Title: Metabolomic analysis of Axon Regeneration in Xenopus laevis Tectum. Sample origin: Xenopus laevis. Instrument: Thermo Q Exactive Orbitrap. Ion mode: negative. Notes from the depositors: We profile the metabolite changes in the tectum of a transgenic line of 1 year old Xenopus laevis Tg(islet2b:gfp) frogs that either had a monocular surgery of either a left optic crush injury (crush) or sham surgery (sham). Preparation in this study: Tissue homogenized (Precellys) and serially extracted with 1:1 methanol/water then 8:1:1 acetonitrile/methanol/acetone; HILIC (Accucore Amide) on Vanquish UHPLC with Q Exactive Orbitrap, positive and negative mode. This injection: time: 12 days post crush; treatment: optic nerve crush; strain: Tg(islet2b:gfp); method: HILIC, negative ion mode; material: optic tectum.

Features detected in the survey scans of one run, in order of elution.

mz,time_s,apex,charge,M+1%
146.938,761,4.5e3,-,-
203.844,761,4.2e3,-,-
305.964,761,4.1e3,-,-
162.982,761,4.0e3,-,-
298.097,761,4.0e3,-,-
232.109,761,3.9e3,-,-
157.872,761,3.7e3,-,-
238.932,761,3.7e3,-,-
110.898,761,3.6e3,-,-
167.931,761,3.6e3,-,-
258.819,761,3.6e3,-,-
154.898,761,3.6e3,-,-
152.883,761,3.6e3,-,-
256.822,761,3.5e3,-,-
150.941,761,3.5e3,-,-
182.988,761,3.4e3,-,-
135.075,761,3.4e3,-,-
157.862,761,3.3e3,-,-
332.922,761,3.3e3,-,-
250.112,761,3.3e3,-,-
125.899,761,3.1e3,-,-
248.887,761,3.1e3,-,-
68.994,761,3.1e3,-,-
126.935,761,3.1e3,-,-
223.798,761,3.0e3,-,-
120.927,761,3.0e3,-,-
130.956,761,3.0e3,-,-
188.897,762,6.8e3,-,-
87.723,762,4.0e3,-,-
158.990,765,9.0e3,-,-
189.858,766,2.3e4,-,-
255.822,767,3.6e4,-,-
193.815,767,2.8e4,-,-
180.972,767,1.9e4,-,-
127.000,767,1.4e4,-,-
286.081,767,1.2e4,-,-
166.915,767,5.4e3,-,-
182.022,767,5.0e3,-,-
206.013,767,4.7e3,-,-
134.894,767,4.7e3,-,-
383.158,767,4.2e3,-,-
168.912,767,3.8e3,-,-
382.164,767,3.5e3,-,-
162.902,767,3.0e3,-,-
255.822,772,4.9e4,-,-
193.815,772,3.2e4,-,-
128.959,772,1.5e4,-,-
196.811,772,1.2e4,-,-
119.946,772,5.7e3,-,-
469.713,772,4.7e3,-,-
164.839,772,4.4e3,-,-
330.964,772,4.3e3,-,-
193.815,776,3.3e4,-,-
119.034,776,8.0e3,-,-
94.989,776,6.9e3,-,-
107.993,776,5.8e3,-,-
257.819,777,6.3e4,-,-
439.685,777,1.6e4,-,-
441.682,777,1.4e4,-,-
445.676,777,3.4e3,-,-
123.901,780,8.6e3,-,-
125.899,780,5.4e3,-,-
138.859,780,5.3e3,-,-
162.841,780,5.0e3,-,-
316.948,780,4.7e3,-,-
197.812,780,3.7e3,-,-
134.865,781,5.8e4,-,-
84.950,781,5.1e4,-,-
255.822,781,5.0e4,-,-
158.846,781,4.8e4,-,-
219.855,781,4.5e4,-,-
221.852,781,4.4e4,-,-
205.839,781,4.0e4,-,-
207.836,781,3.8e4,-,-
136.862,781,3.7e4,-,-
92.006,781,3.6e4,-,-
187.860,781,3.6e4,-,-
128.959,781,3.6e4,-,-
180.972,781,3.5e4,-,-
102.956,781,3.0e4,-,-
161.842,781,2.8e4,-,-
189.858,781,2.4e4,-,-
92.927,781,2.1e4,-,-
163.839,781,2.1e4,-,-
127.000,781,2.1e4,-,-
170.870,781,1.9e4,-,-
259.816,781,1.7e4,-,-
136.861,781,1.6e4,-,-
93.007,781,1.5e4,-,-
223.849,781,1.4e4,-,-
94.924,781,1.4e4,-,-
159.844,781,1.3e4,-,-
248.961,781,1.3e4,-,-
94.989,781,1.1e4,-,-
189.931,781,1.1e4,-,-
180.899,781,9.4e3,-,-
200.805,781,8.8e3,-,-
184.886,781,8.5e3,-,-
174.955,781,8.0e3,-,-
118.930,781,7.6e3,-,-
196.947,781,7.5e3,-,-
179.902,781,7.4e3,-,-
203.947,781,7.1e3,-,-
186.883,781,7.0e3,-,-
170.944,781,6.5e3,-,-
194.915,781,6.5e3,-,-
155.873,781,6.4e3,-,-
137.008,781,5.9e3,-,-
179.841,781,5.5e3,-,-
89.023,781,5.4e3,-,-
177.844,781,5.1e3,-,-
188.971,781,5.1e3,-,-
108.901,781,5.1e3,-,-
171.870,781,4.8e3,-,-
182.896,781,4.3e3,-,-
218.960,781,3.9e3,-,-
96.959,781,3.6e3,-,-
217.860,781,3.3e3,-,-
185.865,781,3.2e3,-,-
258.916,781,3.2e3,-,-
88.003,781,3.2e3,-,-
172.941,781,3.1e3,-,-
203.844,781,3.0e3,-,-
82.971,784,2.4e4,-,-
193.815,784,2.0e4,-,-
198.808,784,8.6e3,-,-
96.986,784,3.0e3,-,-
82.953,788,6.1e4,-,-
94.989,788,5.2e3,-,-
134.864,789,6.9e4,-,-
136.862,789,3.0e4,-,-
158.846,789,3.0e4,-,-
180.972,789,2.2e4,-,-
128.959,789,1.9e4,-,-
187.860,789,1.6e4,-,-
439.685,789,1.5e4,-,-
166.832,789,1.4e4,-,-
127.000,789,1.4e4,-,-
123.901,789,1.2e4,-,-
119.034,789,1.1e4,-,-
170.870,789,9.5e3,-,-
248.961,789,9.3e3,-,-
204.944,789,6.0e3,-,-
155.873,789,5.8e3,-,-
172.867,789,5.6e3,-,-
119.946,789,5.5e3,-,-
316.948,789,5.2e3,-,-
471.710,789,5.0e3,-,-
125.899,789,4.9e3,-,-
194.915,789,3.4e3,-,-
256.050,790,6.6e4,-,-
168.912,790,3.0e3,-,-
134.864,791,7.0e4,-,-
219.855,791,6.1e4,1,2
134.865,791,4.0e4,-,-
207.836,791,4.0e4,-,-
205.839,791,3.9e4,-,-
259.816,791,2.7e4,-,-
161.842,791,2.6e4,-,-
223.849,791,2.0e4,-,-
159.844,791,1.7e4,-,-
209.833,791,1.3e4,-,-
136.861,791,1.1e4,-,-
443.679,791,9.9e3,-,-
162.842,791,8.9e3,-,-
421.227,791,7.4e3,-,-
203.799,791,7.0e3,-,-
177.844,791,6.9e3,-,-
437.688,791,6.5e3,-,-
258.819,791,5.6e3,-,-
138.859,791,5.2e3,-,-
467.716,791,5.1e3,-,-
182.022,791,5.1e3,-,-
469.713,791,5.0e3,-,-
108.901,791,4.9e3,-,-
445.676,791,4.6e3,-,-
129.975,791,4.5e3,-,-
253.827,791,4.4e3,-,-
142.909,791,4.3e3,-,-
261.814,791,4.3e3,-,-
256.822,791,4.1e3,-,-
146.965,791,3.5e3,-,-
236.096,791,3.4e3,-,-
150.886,791,3.4e3,-,-
116.003,791,3.3e3,-,-
222.080,791,3.0e3,-,-
121.943,791,3.0e3,-,-
105.018,793,4.3e4,-,-
92.006,793,1.8e4,-,-
257.053,793,6.8e3,-,-
132.867,798,6.2e4,-,-
134.864,798,4.2e4,-,-
134.865,798,2.7e4,-,-
161.842,798,1.3e4,-,-
170.870,798,6.1e3,-,-
82.953,801,4.3e4,-,-
134.864,808,1.8e4,-,-
134.894,810,5.2e3,-,-
105.018,812,6.3e4,-,-
84.950,812,2.9e4,-,-
